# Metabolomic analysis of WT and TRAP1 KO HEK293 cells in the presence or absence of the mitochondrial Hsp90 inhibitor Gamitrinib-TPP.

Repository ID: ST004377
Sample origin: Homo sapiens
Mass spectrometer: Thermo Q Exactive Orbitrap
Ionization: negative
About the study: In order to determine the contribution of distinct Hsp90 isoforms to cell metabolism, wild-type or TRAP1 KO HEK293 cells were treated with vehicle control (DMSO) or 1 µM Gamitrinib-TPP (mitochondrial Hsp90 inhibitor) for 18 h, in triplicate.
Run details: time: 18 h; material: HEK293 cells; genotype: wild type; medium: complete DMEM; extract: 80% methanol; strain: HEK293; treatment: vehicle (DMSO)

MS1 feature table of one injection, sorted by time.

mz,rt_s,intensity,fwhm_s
155.010,10,3.9e4,12
156.912,10,2.8e4,45
124.004,12,1.2e5,8
127.999,20,4.5e4,19
124.004,22,1.1e5,13
155.010,22,3.8e4,11
150.056,26,2.8e4,23
124.004,33,1.2e5,8
155.010,44,3.6e4,20
124.004,46,1.1e5,393
141.023,46,3.3e4,31
149.061,50,2.7e4,7
232.925,52,1.2e5,5
155.010,53,3.1e4,21
162.960,57,2.9e4,113
127.999,57,2.7e4,8
91.030,58,7.9e4,36
141.012,58,3.8e4,41
141.023,62,3.5e4,12
127.999,68,3.0e4,11
149.061,68,2.8e4,24
135.045,69,1.1e5,33
141.023,73,3.9e4,32
155.010,78,3.4e4,25
149.061,81,2.8e4,17
128.032,84,2.8e4,60
127.998,86,3.0e4,21
336.965,88,2.8e4,87
155.010,90,3.2e4,13
141.023,93,4.0e4,21
91.030,94,9.3e4,27
141.012,96,4.2e4,32
127.999,96,3.0e4,29
130.041,97,2.8e4,80
141.012,101,4.5e4,25
286.917,101,2.8e4,100
155.010,104,3.3e4,21
141.023,113,4.2e4,19
747.529,116,7.1e4,13
232.925,116,5.9e4,9
773.548,116,3.1e4,10
160.936,118,7.0e4,92
695.322,118,3.9e4,9
250.145,121,5.3e4,15
273.128,121,4.7e4,12
491.359,121,4.1e4,10
627.527,121,3.9e4,12
367.213,121,3.6e4,9
403.307,122,3.9e5,12
365.247,122,2.6e5,12
375.276,122,1.9e5,10
400.307,122,8.7e4,10
445.354,122,4.5e4,12
104.333,122,3.6e4,10
309.174,122,3.4e4,12
843.613,122,3.4e4,10
279.164,122,3.2e4,11
388.253,122,3.0e4,9
372.276,122,3.0e4,11
818.607,123,2.0e5,14
449.174,123,9.7e4,14
840.595,123,6.9e4,12
866.611,123,4.9e4,14
141.012,123,4.4e4,9
155.010,123,3.6e4,21
311.296,123,3.1e4,23
656.562,123,3.0e4,14
413.197,123,2.7e4,7
844.626,124,8.5e4,14
804.591,124,4.2e4,16
459.203,124,4.1e4,12
764.535,124,3.2e4,12
445.187,124,3.1e4,6
313.079,124,3.0e4,11
463.328,124,2.8e4,9
235.134,126,2.1e5,11
790.576,126,1.7e5,14
816.591,126,1.3e5,15
885.570,126,6.7e4,14
842.610,126,5.6e4,12
327.233,126,5.5e4,12
345.282,126,3.0e4,15
365.267,126,3.0e4,12
838.578,126,2.8e4,10
239.060,127,1.1e5,14
269.249,127,6.5e4,19
655.558,127,6.1e4,19
445.200,127,5.5e4,12
379.253,127,5.4e4,15
211.134,127,3.8e4,14
279.233,128,1.2e5,16
303.233,128,5.8e4,14
788.561,128,4.8e4,14
267.233,128,4.0e4,15
451.171,128,3.1e4,9
112.015,129,2.4e5,415
353.049,129,6.8e4,13
351.221,129,6.0e4,14
337.237,129,3.9e4,16
253.218,131,2.7e5,14
